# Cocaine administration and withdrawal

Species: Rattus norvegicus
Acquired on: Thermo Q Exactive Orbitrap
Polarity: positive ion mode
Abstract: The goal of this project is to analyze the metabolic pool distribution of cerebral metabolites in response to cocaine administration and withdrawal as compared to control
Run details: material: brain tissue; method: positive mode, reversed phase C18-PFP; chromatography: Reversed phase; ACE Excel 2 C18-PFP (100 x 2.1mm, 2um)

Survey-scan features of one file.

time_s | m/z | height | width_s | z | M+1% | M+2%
77 | 353.0 | 3.7e4 | 3 | - | - | -
77 | 172.1 | 3.4e4 | 8 | - | - | -
77 | 126.1 | 2.6e4 | 20 | - | - | -
77 | 387.2 | 7.9e4 | 2 | - | - | -
77 | 348.1 | 6.7e4 | 2 | - | - | -
77 | 161.2 | 5.3e4 | 3 | - | - | -
77 | 200.1 | 2.9e4 | 5 | - | - | -
78 | 148.1 | 7.5e4 | 2 | - | - | -
78 | 95.3 | 4.7e4 | 2 | - | - | -
78 | 146.2 | 4.1e4 | 18 | - | - | -
78 | 290.1 | 3.6e4 | 2 | - | - | -
78 | 298.1 | 3.1e4 | 2 | - | - | -
78 | 341.9 | 2.6e4 | 3 | - | - | -
78 | 222.2 | 6.7e4 | 6 | - | - | -
78 | 213.0 | 3.5e4 | 14 | - | - | -
78 | 189.1 | 3.2e4 | 7 | - | - | -
79 | 314.9 | 7.0e4 | 2 | 1 | 29 | -
79 | 157.2 | 4.7e4 | 3 | - | - | -
79 | 382.2 | 2.6e4 | 1 | - | - | -
79 | 193.1 | 3.8e4 | 4 | - | - | -
79 | 385.1 | 3.7e4 | 2 | - | - | -
79 | 366.0 | 3.5e4 | 2 | - | - | -
79 | 370.3 | 3.4e4 | 3 | - | - | -
79 | 423.0 | 2.8e4 | 2 | - | - | -
79 | 488.1 | 9.4e4 | 2 | - | - | -
79 | 672.8 | 7.9e4 | 4 | - | - | -
79 | 918.3 | 3.3e4 | 2 | - | - | -
79 | 541.9 | 3.1e4 | 2 | 1 | 29 | -
79 | 269.2 | 2.7e4 | 3 | - | - | -
79 | 367.1 | 2.5e4 | 2 | - | - | -
79 | 613.9 | 2.4e4 | 2 | - | - | -
79 | 753.6 | 2.4e4 | 2 | 1 | 27 | -
80 | 261.9 | 7.9e4 | 3 | - | - | -
80 | 433.6 | 3.9e4 | 2 | 1 | 23 | -
80 | 240.3 | 3.7e4 | 2 | - | - | -
80 | 330.0 | 3.4e4 | 2 | - | - | -
80 | 487.5 | 3.3e4 | 3 | - | - | -
80 | 425.1 | 2.9e4 | 2 | - | - | -
80 | 671.7 | 2.8e4 | 3 | - | - | -
81 | 95.8 | 7.8e4 | 6 | - | - | -
81 | 278.2 | 6.6e4 | 2 | - | - | -
81 | 209.9 | 4.0e4 | 7 | - | - | -
81 | 206.1 | 4.0e4 | 4 | - | - | -
81 | 544.1 | 2.8e4 | 2 | 1 | 44 | -
81 | 400.0 | 7.1e4 | 2 | 1 | 32 | 29
81 | 100.2 | 3.1e4 | 7 | - | - | -
81 | 217.1 | 3.1e4 | 18 | - | - | -
81 | 98.0 | 2.9e4 | 9 | - | - | -
81 | 235.0 | 2.7e4 | 5 | - | - | -
81 | 279.2 | 2.6e4 | 10 | - | - | -
82 | 361.2 | 1.0e5 | 2 | 1 | 27 | -
82 | 255.4 | 9.6e4 | 2 | - | - | -
82 | 387.0 | 5.7e4 | 4 | - | - | -
82 | 221.0 | 4.6e4 | 4 | - | - | -
82 | 232.2 | 2.6e4 | 2 | - | - | -
82 | 510.0 | 5.9e4 | 2 | 1 | 35 | -
82 | 349.0 | 5.2e4 | 5 | - | - | -
82 | 256.2 | 3.4e4 | 2 | - | - | -
82 | 466.4 | 3.2e4 | 2 | - | - | -
82 | 314.2 | 3.0e4 | 2 | - | - | -
82 | 530.3 | 2.8e4 | 2 | 1 | 34 | 17
82 | 309.1 | 2.6e4 | 2 | - | - | -
82 | 180.1 | 7.5e4 | 6 | - | - | -
82 | 383.0 | 6.4e4 | 2 | 1 | 20 | -
82 | 129.2 | 2.8e4 | 8 | - | - | -
82 | 141.2 | 2.6e4 | 5 | - | - | -
83 | 198.1 | 6.2e4 | 4 | - | - | -
83 | 218.1 | 4.7e4 | 2 | - | - | -
83 | 226.2 | 4.0e4 | 2 | - | - | -
83 | 311.1 | 3.8e4 | 2 | - | - | -
83 | 258.1 | 3.6e4 | 2 | - | - | -
83 | 236.1 | 3.5e4 | 2 | - | - | -
83 | 485.9 | 3.8e4 | 2 | - | - | -
83 | 388.1 | 2.4e4 | 2 | - | - | -
83 | 367.9 | 2.4e4 | 2 | 1 | 38 | -
84 | 230.2 | 5.3e4 | 2 | - | - | -
84 | 357.2 | 4.6e4 | 2 | 1 | 25 | -
84 | 201.1 | 3.2e4 | 8 | - | - | -
84 | 209.2 | 3.0e4 | 6 | - | - | -
84 | 208.1 | 4.6e4 | 2 | - | - | -
84 | 331.0 | 4.6e4 | 3 | - | - | -
84 | 339.3 | 4.1e4 | 3 | - | - | -
85 | 259.2 | 6.0e4 | 3 | - | - | -
85 | 176.2 | 3.8e4 | 3 | - | - | -
85 | 219.2 | 3.0e4 | 2 | - | - | -
85 | 304.2 | 2.7e4 | 5 | - | - | -
85 | 247.1 | 2.7e4 | 4 | - | - | -
86 | 268.1 | 1.0e5 | 2 | - | - | -
86 | 468.2 | 7.8e4 | 2 | - | - | -
86 | 468.9 | 5.5e4 | 3 | 1 | 29 | -
86 | 275.3 | 4.4e4 | 3 | - | - | -
86 | 479.8 | 3.5e4 | 4 | - | - | -
86 | 476.7 | 9.4e4 | 3 | 1 | 34 | 7
86 | 288.2 | 2.9e4 | 3 | - | - | -
87 | 293.9 | 4.9e4 | 3 | - | - | -
87 | 577.0 | 3.1e4 | 3 | - | - | -
87 | 577.8 | 2.8e4 | 2 | - | - | -
87 | 461.8 | 2.6e4 | 2 | - | - | -
87 | 299.9 | 8.4e4 | 4 | - | - | -
87 | 193.0 | 5.3e4 | 3 | - | - | -
